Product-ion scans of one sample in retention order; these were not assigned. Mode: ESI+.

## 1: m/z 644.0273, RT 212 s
<peaks>
120.077:32
179.132:34
348.127:34
359.961:26
363.236:41
385.136:40
393.051:33
396.042:29
436.021:30
441.531:27
475.131:27
515.483:30
528.867:27
593.182:38
602.021:100
641.006:49
641.265:38
641.506:34
</peaks>

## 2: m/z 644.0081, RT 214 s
<peaks>
140.067:4
177.054:4
212.912:4
226.988:7
232.963:4
248.028:5
256.257:4
335.270:4
404.044:4
508.512:4
513.043:5
547.119:4
564.667:4
571.456:4
602.029:4
622.013:4
641.010:8
644.014:100
</peaks>

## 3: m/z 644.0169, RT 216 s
<peaks>
246.986:8
306.955:7
318.875:6
403.434:7
422.835:8
444.034:8
451.359:8
455.892:7
461.709:9
477.021:7
526.931:9
543.854:6
550.171:6
585.290:9
602.001:13
624.132:7
641.000:17
644.011:100
</peaks>

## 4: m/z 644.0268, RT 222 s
<peaks>
150.056:51
151.076:43
302.136:49
304.078:44
353.898:44
372.858:44
389.168:52
396.058:52
459.221:49
506.328:43
517.673:48
522.485:57
580.382:44
581.710:48
587.196:44
622.261:61
638.002:61
641.007:100
</peaks>

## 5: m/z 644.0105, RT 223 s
<peaks>
114.914:6
163.148:7
177.007:7
229.131:8
233.917:9
242.925:6
257.971:7
295.014:7
304.762:8
309.201:7
315.350:8
335.692:6
439.091:7
465.122:8
466.067:8
563.392:9
602.029:12
644.009:100
</peaks>

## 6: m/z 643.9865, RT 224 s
<peaks>
159.121:48
215.013:43
237.105:60
258.912:44
320.043:49
427.439:48
453.931:43
469.102:48
554.564:79
556.442:59
569.166:48
576.679:56
588.523:44
602.037:44
614.479:51
640.534:71
641.007:79
641.515:100
</peaks>

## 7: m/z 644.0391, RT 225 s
<peaks>
190.003:11
266.988:10
268.927:11
271.083:12
295.157:10
343.982:18
432.057:11
484.253:19
520.250:10
529.977:13
571.989:19
577.007:10
583.859:15
602.020:20
622.031:13
628.658:14
640.366:13
641.000:100
</peaks>

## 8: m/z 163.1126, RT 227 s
<peaks>
75.046:34
84.959:24
110.016:27
110.041:27
116.034:26
127.097:22
128.054:39
130.034:24
137.053:69
138.055:29
138.982:19
149.065:40
151.043:52
151.069:100
160.068:40
163.112:29
</peaks>

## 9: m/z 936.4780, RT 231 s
<peaks>
158.089:11
183.067:12
201.162:14
297.130:19
325.102:12
339.265:18
414.300:100
415.319:15
432.316:25
450.315:34
451.328:14
507.519:11
583.249:12
590.722:13
612.363:19
643.931:12
842.132:14
849.793:15
</peaks>

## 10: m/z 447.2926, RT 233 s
<peaks>
84.961:8
129.101:8
135.020:8
161.083:8
166.947:9
204.111:11
240.131:9
280.957:11
290.899:13
314.969:8
321.073:8
337.136:9
390.025:7
398.653:7
405.076:8
416.884:9
420.744:8
447.292:100
</peaks>

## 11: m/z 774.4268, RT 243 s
<peaks>
135.116:14
182.022:10
201.163:10
215.180:12
229.198:11
303.168:12
306.209:10
414.301:100
415.307:17
432.313:64
433.312:14
450.322:47
459.088:13
480.199:10
622.017:13
627.640:16
634.539:10
673.977:12
</peaks>

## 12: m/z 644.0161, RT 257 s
<peaks>
97.990:8
130.058:7
200.137:10
263.131:7
298.014:7
402.098:7
414.855:6
423.219:11
438.814:9
450.735:8
467.136:8
467.194:7
476.316:7
509.317:7
566.877:7
579.019:8
640.999:10
644.009:100
</peaks>

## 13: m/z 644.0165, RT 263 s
<peaks>
192.039:8
204.933:9
255.988:8
292.010:8
307.005:9
341.940:9
350.014:10
356.063:9
411.986:9
433.058:12
478.123:9
484.038:11
487.528:10
547.909:16
563.269:9
602.022:15
602.827:15
644.011:100
</peaks>

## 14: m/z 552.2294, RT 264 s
<peaks>
147.127:9
159.069:13
319.193:9
395.208:12
404.864:9
413.231:29
414.242:12
419.987:11
429.131:11
431.249:28
493.196:36
511.133:9
511.202:31
512.206:15
529.211:100
530.219:17
532.067:8
550.393:10
</peaks>

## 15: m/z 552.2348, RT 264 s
<peaks>
251.098:10
269.106:12
272.977:11
337.104:11
357.280:9
413.184:10
413.234:66
431.245:33
493.198:12
497.351:12
511.206:24
519.538:9
529.162:10
529.214:100
530.214:22
532.224:9
533.378:12
547.226:11
</peaks>

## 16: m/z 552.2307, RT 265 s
<peaks>
142.948:10
190.954:11
337.108:10
357.290:13
395.221:14
396.230:8
405.017:12
411.218:9
413.237:36
414.235:10
431.249:15
493.153:10
493.193:33
509.399:9
511.203:29
529.212:100
530.227:30
531.217:20
</peaks>

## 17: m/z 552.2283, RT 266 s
<peaks>
159.078:5
236.143:5
281.098:6
283.101:7
395.226:14
413.231:17
414.238:23
416.915:5
431.241:24
447.238:5
465.249:6
469.195:8
493.148:7
493.197:38
511.206:27
529.218:100
530.218:27
547.226:8
</peaks>

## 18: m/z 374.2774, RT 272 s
<peaks>
119.086:5
145.100:6
159.116:9
199.147:6
213.163:8
227.143:4
227.182:6
239.180:10
245.152:6
254.202:7
273.185:5
337.253:5
355.264:100
356.267:28
357.269:4
374.277:9
</peaks>

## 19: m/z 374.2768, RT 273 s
<peaks>
145.100:5
159.117:6
185.132:5
213.163:8
227.178:4
239.180:8
245.154:7
254.202:6
273.183:5
337.253:6
355.263:100
356.266:30
357.271:4
374.277:10
</peaks>

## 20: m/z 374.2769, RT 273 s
<peaks>
131.086:4
145.101:8
159.115:5
185.132:5
199.148:4
213.164:5
227.180:7
239.178:10
245.151:8
254.201:7
337.256:6
355.263:100
356.266:29
357.273:7
374.278:10
</peaks>

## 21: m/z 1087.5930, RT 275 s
<peaks>
83.051:6
129.058:11
213.113:58
214.113:7
231.124:100
232.125:21
239.093:11
240.104:6
255.233:18
293.122:7
341.162:10
359.183:7
377.183:17
554.215:6
645.338:7
1025.048:6
1049.299:7
1072.619:7
</peaks>

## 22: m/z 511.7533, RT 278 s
<peaks>
170.995:15
177.165:8
279.034:11
281.049:11
312.231:8
313.926:7
321.103:10
334.895:9
384.348:10
415.306:8
457.424:9
462.288:8
479.549:8
481.069:8
491.759:10
500.244:100
500.750:41
511.748:8
</peaks>

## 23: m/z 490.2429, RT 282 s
<peaks>
85.030:80
120.079:31
129.058:94
136.921:30
177.056:29
211.064:31
252.933:30
293.177:71
299.115:37
311.195:63
329.199:44
337.103:31
340.996:30
376.654:29
388.213:30
410.213:32
471.274:29
488.262:100
</peaks>

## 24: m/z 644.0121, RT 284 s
<peaks>
99.964:9
203.178:8
230.973:8
311.106:8
331.224:8
358.903:11
402.971:11
417.031:10
537.031:8
553.724:11
556.517:8
557.940:8
561.238:10
573.197:9
606.313:12
625.218:8
630.827:8
644.012:100
</peaks>

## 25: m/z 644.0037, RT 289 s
<peaks>
99.986:8
213.009:10
257.224:8
309.126:9
314.911:10
315.110:8
339.213:7
387.471:10
428.898:12
436.898:10
509.930:7
522.820:8
523.006:7
560.866:7
586.033:11
603.895:8
641.508:8
644.008:100
</peaks>

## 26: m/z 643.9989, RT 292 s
<peaks>
133.099:9
158.118:8
202.063:8
205.001:11
217.141:8
246.978:10
369.177:8
391.088:9
392.118:8
417.063:8
438.043:10
466.016:10
501.077:9
529.011:16
535.946:9
593.999:9
606.578:11
644.008:100
</peaks>

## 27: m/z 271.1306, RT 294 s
<peaks>
118.920:6
123.084:5
135.116:6
156.916:4
162.989:6
163.151:6
166.988:6
177.043:6
196.087:7
206.926:6
212.021:5
212.969:8
220.972:7
228.940:4
257.937:7
258.997:8
260.054:4
271.128:100
</peaks>

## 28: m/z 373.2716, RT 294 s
<peaks>
99.993:45
155.131:33
186.989:37
203.976:38
207.953:64
211.058:33
215.176:40
245.937:33
289.084:40
328.663:39
328.999:37
337.242:42
338.996:49
339.997:43
348.392:40
355.267:100
356.270:45
373.266:62
</peaks>

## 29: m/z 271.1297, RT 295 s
<peaks>
100.079:6
161.138:11
171.125:7
179.016:9
220.021:8
225.225:7
230.138:6
233.884:6
238.017:11
246.950:7
247.150:6
255.252:7
271.130:100
</peaks>

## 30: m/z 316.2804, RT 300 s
<peaks>
95.088:7
98.921:7
121.106:9
123.118:8
138.099:9
140.974:10
149.060:100
195.063:8
248.127:11
253.264:12
257.113:11
277.056:8
278.141:9
292.931:9
293.926:9
297.869:9
298.254:9
316.284:16
</peaks>

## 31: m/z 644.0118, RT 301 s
<peaks>
136.005:9
174.132:8
194.993:10
296.979:10
328.123:9
376.980:9
416.301:11
465.760:8
485.585:9
515.840:8
531.292:9
563.541:9
566.013:8
579.387:9
602.016:12
618.995:10
624.320:8
644.011:100
</peaks>

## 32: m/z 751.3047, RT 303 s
<peaks>
129.069:11
170.950:9
191.003:8
243.142:8
301.182:9
331.212:8
343.196:11
413.312:8
417.974:9
437.195:100
438.194:14
440.073:13
505.511:8
532.557:7
591.231:8
629.405:8
679.299:9
693.984:8
</peaks>

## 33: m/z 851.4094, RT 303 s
<peaks>
134.054:6
136.074:6
251.111:6
335.391:7
437.194:100
438.196:25
439.188:11
505.093:6
518.040:7
529.364:6
557.178:6
612.169:7
662.146:6
682.820:6
718.725:6
723.302:7
784.447:7
787.946:6
</peaks>

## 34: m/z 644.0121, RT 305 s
<peaks>
283.142:7
301.904:7
394.266:10
434.994:6
447.023:7
457.081:7
490.163:7
504.664:8
534.784:6
536.980:6
539.764:7
589.485:6
602.050:7
622.040:10
637.915:6
641.005:16
641.484:6
644.016:100
</peaks>

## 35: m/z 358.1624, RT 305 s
<peaks>
90.976:7
98.990:11
121.103:11
163.079:8
178.016:9
195.144:8
217.037:7
241.262:8
276.131:12
285.009:8
311.071:14
324.241:8
325.262:8
341.233:11
348.377:8
352.172:10
356.270:8
358.161:100
</peaks>

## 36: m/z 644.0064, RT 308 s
<peaks>
149.031:8
161.134:7
184.920:8
195.008:7
307.688:8
331.213:9
365.276:9
390.901:10
468.353:8
513.315:7
570.403:7
574.085:7
589.533:11
603.789:8
623.496:7
640.988:7
641.320:7
644.007:100
</peaks>

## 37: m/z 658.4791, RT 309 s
<peaks>
117.091:100
118.094:9
175.131:43
210.094:9
219.216:8
233.180:31
272.193:9
281.060:9
287.061:8
291.222:19
381.224:9
416.915:13
425.319:10
436.900:9
465.336:9
522.626:8
568.200:9
611.246:13
</peaks>

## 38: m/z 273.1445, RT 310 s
<peaks>
85.068:6
139.110:4
158.930:5
173.960:7
212.246:6
227.051:4
230.148:6
231.143:4
239.114:8
256.271:7
273.145:100
</peaks>

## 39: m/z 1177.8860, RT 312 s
<peaks>
357.279:100
358.282:26
375.290:10
785.593:32
786.597:16
787.602:5
</peaks>

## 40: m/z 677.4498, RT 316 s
<peaks>
256.158:9
273.852:12
302.902:11
328.983:11
412.811:14
464.941:11
473.067:9
499.033:11
507.203:12
525.123:9
528.374:10
597.087:10
607.617:10
612.979:10
638.450:9
639.383:10
662.819:9
677.447:100
</peaks>

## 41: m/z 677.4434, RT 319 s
<peaks>
136.051:13
253.028:9
305.906:9
312.958:11
365.142:12
372.031:9
472.981:10
476.324:9
539.517:9
571.406:11
576.044:9
577.246:9
637.374:9
642.357:10
653.343:9
666.839:9
674.435:9
677.445:100
</peaks>

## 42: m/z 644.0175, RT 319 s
<peaks>
91.061:11
133.086:8
187.141:7
189.014:7
268.994:7
346.151:10
351.183:10
475.911:7
485.872:8
507.980:7
572.122:8
572.316:7
578.454:8
602.013:7
603.577:8
616.061:10
628.815:8
644.010:100
</peaks>

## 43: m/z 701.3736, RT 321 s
<peaks>
175.129:3
176.993:6
184.072:11
187.189:4
226.131:3
311.969:6
438.101:3
485.385:3
539.317:4
540.328:4
598.866:5
609.794:5
636.703:4
644.010:19
645.023:4
672.102:3
693.314:4
701.370:100
</peaks>

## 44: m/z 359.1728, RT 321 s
<peaks>
95.072:11
149.014:15
156.031:23
179.082:11
204.042:15
217.036:20
228.066:17
237.061:11
258.986:12
274.154:10
278.154:19
288.922:14
306.085:14
313.206:10
319.991:11
337.210:17
357.275:24
359.176:100
</peaks>

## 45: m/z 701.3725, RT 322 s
<peaks>
184.073:6
293.061:2
329.113:2
358.694:2
359.177:4
360.174:2
360.685:2
365.111:4
499.838:2
508.416:2
539.323:12
540.321:2
643.993:4
646.024:2
698.367:6
698.848:2
699.371:2
701.373:100
</peaks>

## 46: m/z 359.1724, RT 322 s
<peaks>
123.996:3
125.136:4
156.033:5
165.043:6
191.037:3
219.058:5
237.066:5
265.188:3
278.145:26
289.075:4
293.059:3
301.077:3
311.063:4
323.939:3
337.196:5
341.252:4
357.277:8
359.174:100
</peaks>

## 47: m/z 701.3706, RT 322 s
<peaks>
124.998:4
184.075:9
185.077:3
274.908:4
278.146:3
356.287:3
379.679:5
538.476:3
539.318:10
540.323:6
544.914:3
554.226:5
603.084:3
617.815:4
631.873:3
644.008:15
698.852:4
701.376:100
</peaks>

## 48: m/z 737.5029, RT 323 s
<peaks>
100.949:4
110.106:4
184.074:5
275.273:5
282.176:4
295.006:4
335.163:5
359.169:9
360.176:4
396.130:4
498.908:4
523.879:5
552.769:6
623.046:4
719.001:7
734.603:5
734.740:5
737.502:100
</peaks>

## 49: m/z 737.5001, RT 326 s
<peaks>
82.067:1
84.090:1
184.075:1
197.016:1
290.851:1
400.939:1
430.441:1
445.283:1
462.802:2
472.838:1
486.054:1
594.058:1
619.282:1
644.353:1
680.407:1
733.868:1
734.569:3
737.504:100
</peaks>

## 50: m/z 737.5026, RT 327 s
<peaks>
175.033:1
234.952:1
326.008:1
359.175:1
359.385:1
361.064:2
410.184:1
413.057:1
446.460:1
469.988:1
529.121:2
622.034:2
674.551:1
683.147:1
686.205:1
696.383:1
735.469:1
737.504:100
</peaks>

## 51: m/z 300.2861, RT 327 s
<peaks>
123.110:21
124.828:7
149.007:11
151.114:11
155.141:9
170.135:6
189.166:8
202.953:9
229.064:6
247.092:11
247.236:6
258.079:9
262.941:11
265.240:7
265.273:8
273.053:10
275.255:8
282.278:100
</peaks>

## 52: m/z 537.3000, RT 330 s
<peaks>
140.066:7
156.993:7
171.018:8
244.986:8
289.138:8
308.275:7
338.100:8
340.970:10
354.992:6
363.218:7
413.020:10
431.979:7
458.067:9
468.933:7
474.952:10
508.275:7
509.263:9
537.305:100
</peaks>

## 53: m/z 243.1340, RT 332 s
<peaks>
149.015:6
181.008:9
186.921:9
195.043:8
207.022:9
207.176:5
213.057:9
215.028:9
216.176:5
224.921:7
226.171:9
226.988:6
243.134:100
</peaks>

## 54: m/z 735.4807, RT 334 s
<peaks>
159.097:11
184.069:13
231.099:7
250.894:9
337.115:8
341.882:11
344.424:7
393.140:10
428.086:8
496.027:8
593.959:8
602.971:8
606.541:8
656.896:7
669.559:12
676.453:10
688.023:12
735.486:100
</peaks>

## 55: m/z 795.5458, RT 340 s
<peaks>
147.027:2
184.075:5
216.902:2
233.889:2
338.116:2
458.550:2
479.578:3
594.095:3
595.316:3
643.862:3
665.090:3
679.026:3
687.512:3
707.019:2
763.625:2
791.610:2
792.587:2
795.546:100
</peaks>

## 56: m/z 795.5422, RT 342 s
<peaks>
136.076:2
184.077:4
202.109:2
213.010:2
224.817:2
233.967:2
337.023:2
382.094:2
432.121:2
538.524:3
587.241:2
621.606:2
693.387:2
696.151:2
726.474:2
750.060:2
762.267:3
795.547:100
</peaks>

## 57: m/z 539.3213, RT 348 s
<peaks>
161.011:6
211.056:5
227.172:6
335.225:5
336.690:8
341.256:5
347.047:5
374.982:5
380.159:6
419.220:6
448.016:7
483.256:7
506.497:6
509.538:5
511.994:5
518.844:5
536.452:7
539.318:100
</peaks>

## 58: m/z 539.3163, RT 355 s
<peaks>
98.974:12
117.088:13
155.009:10
189.110:10
203.108:9
242.284:12
251.020:11
339.185:10
353.306:9
360.033:10
363.960:14
369.213:14
383.227:11
440.062:9
471.220:12
516.053:8
537.351:25
539.316:100
</peaks>

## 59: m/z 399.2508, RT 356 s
<peaks>
83.084:9
101.095:36
131.002:10
199.072:49
225.089:9
243.094:9
296.286:26
299.162:100
300.164:25
303.150:10
317.863:9
347.000:11
356.999:19
367.008:9
377.967:11
380.256:9
397.304:14
399.247:54
</peaks>

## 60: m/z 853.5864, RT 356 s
<peaks>
147.002:3
184.072:6
193.968:4
346.045:3
396.031:2
458.743:3
467.005:3
518.011:2
518.706:3
528.985:2
551.304:3
557.404:3
678.217:3
680.190:4
740.441:2
797.794:2
813.027:4
853.587:100
</peaks>

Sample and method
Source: Homo sapiens
Mass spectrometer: impact
Preparation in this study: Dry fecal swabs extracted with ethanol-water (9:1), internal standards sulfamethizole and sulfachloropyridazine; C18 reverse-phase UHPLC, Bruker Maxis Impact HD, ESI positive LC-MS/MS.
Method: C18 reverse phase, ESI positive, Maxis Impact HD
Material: feces
Clinical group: healthy
Time: day 18
Extract: ethanol-water (9:1)
Project: Malawi Legume Study
Tags: Stool, metabolomics
